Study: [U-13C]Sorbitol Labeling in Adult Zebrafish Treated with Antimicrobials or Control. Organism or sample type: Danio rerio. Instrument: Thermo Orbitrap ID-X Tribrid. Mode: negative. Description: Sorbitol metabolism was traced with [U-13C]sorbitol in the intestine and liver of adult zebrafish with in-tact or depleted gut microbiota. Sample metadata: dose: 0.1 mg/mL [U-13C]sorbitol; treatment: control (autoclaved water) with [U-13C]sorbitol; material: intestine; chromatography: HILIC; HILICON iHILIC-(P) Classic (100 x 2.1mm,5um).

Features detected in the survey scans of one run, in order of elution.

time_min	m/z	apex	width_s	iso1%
11.21	73.030	5.6e3	4	-
11.22	68.996	1.0e4	4	-
11.22	317.039	5.7e3	8	-
11.23	219.062	1.4e4	7	-
11.23	119.038	4.9e3	2	-
11.24	201.052	4.1e4	6	6
11.24	159.965	5.6e3	10	-
11.24	116.073	3.8e3	2	-
11.25	219.064	8.8e3	7	-
11.25	202.055	3.9e3	7	-
11.27	89.025	1.1e5	2	-
11.29	89.025	1.2e5	3	-
11.29	98.974	3.9e3	3	-
11.29	182.013	3.7e3	8	-
11.30	356.104	5.8e3	13	17
11.32	94.981	4.2e4	5	-
11.32	228.062	7.0e3	7	-
11.32	134.047	5.6e3	12	-
11.32	248.975	3.7e3	4	-
11.33	246.073	8.9e3	9	14
11.35	68.996	3.5e4	15	-
11.36	276.084	8.8e3	13	-
11.37	161.045	4.0e3	23	-
11.38	122.025	3.4e3	15	-
11.39	125.900	3.2e4	13	-
11.40	224.023	1.1e4	8	10
11.40	145.050	4.4e3	21	-
11.40	260.975	4.4e3	14	-
11.41	94.981	3.7e4	4	-
11.45	121.039	4.2e3	9	-
11.46	89.025	1.3e5	10	-
11.46	229.012	8.8e4	10	3
11.46	130.087	2.5e4	31	-
11.46	196.940	3.5e3	7	-
11.47	146.966	7.4e4	9	-
11.47	143.991	3.8e3	11	-
11.47	207.044	3.7e3	7	-
11.48	83.025	1.6e4	22	-
11.48	181.009	4.1e3	14	-
11.49	303.094	8.1e3	8	9
11.49	121.031	4.1e3	7	-
11.50	89.025	1.3e5	8	2
11.50	94.981	5.6e4	11	-
11.50	103.040	2.4e4	22	-
11.50	141.013	6.4e3	2	-
11.50	76.970	4.6e3	16	-
11.51	155.002	1.2e5	29	1
11.51	114.936	2.9e4	20	-
11.51	154.062	4.3e3	27	-
11.52	123.902	1.1e5	21	-
11.52	101.061	5.2e3	18	-
11.53	73.029	2.8e4	27	-
11.54	558.065	1.6e4	10	-
11.54	87.009	3.9e3	3	-
11.55	141.020	2.4e4	21	-
11.55	141.013	6.4e3	7	-
11.56	177.040	5.6e3	14	-
11.56	134.866	4.4e3	11	-
11.57	314.013	4.6e3	9	-
11.57	176.936	3.5e3	10	-
11.58	322.044	1.3e4	11	11
11.59	125.900	4.4e4	12	-
11.59	129.019	1.3e4	7	-
11.59	210.035	8.3e3	8	-
11.59	141.013	5.1e3	4	-
11.59	121.031	3.6e3	13	-
11.60	221.060	2.4e4	9	-
11.60	112.052	5.5e3	4	-
11.61	232.011	6.0e4	7	2
11.61	125.900	3.9e4	4	-
11.61	443.046	5.2e3	7	-
11.61	87.009	4.3e3	4	-
11.61	385.993	3.7e3	8	-
11.61	211.027	3.4e3	10	-
11.62	120.981	1.4e4	7	-
11.62	132.868	7.1e3	35	-
11.64	421.065	1.6e4	7	9
11.64	211.025	4.7e3	7	-
11.65	111.020	5.9e3	21	-
11.65	308.005	4.4e3	10	-
11.66	67.342	9.2e3	2	-
11.66	118.993	5.9e3	5	-
11.66	248.975	4.2e3	4	-
11.68	89.025	1.2e5	8	-
11.70	67.342	1.8e4	8	-
11.70	306.076	3.9e3	45	-
11.71	111.020	7.3e3	14	-
11.71	180.030	6.3e3	42	-
11.71	304.539	3.5e3	7	49
11.71	282.038	3.5e3	7	-
11.72	445.053	2.3e4	7	10
11.72	67.343	2.3e4	7	-
11.72	304.038	2.3e4	5	7
11.72	141.019	1.8e4	6	-
11.72	270.103	3.5e3	10	-
11.72	151.043	3.5e3	7	-
11.73	609.084	4.6e4	7	16
11.73	628.056	2.7e4	8	23
11.73	117.019	2.5e4	12	-
11.73	293.176	1.3e4	28	21
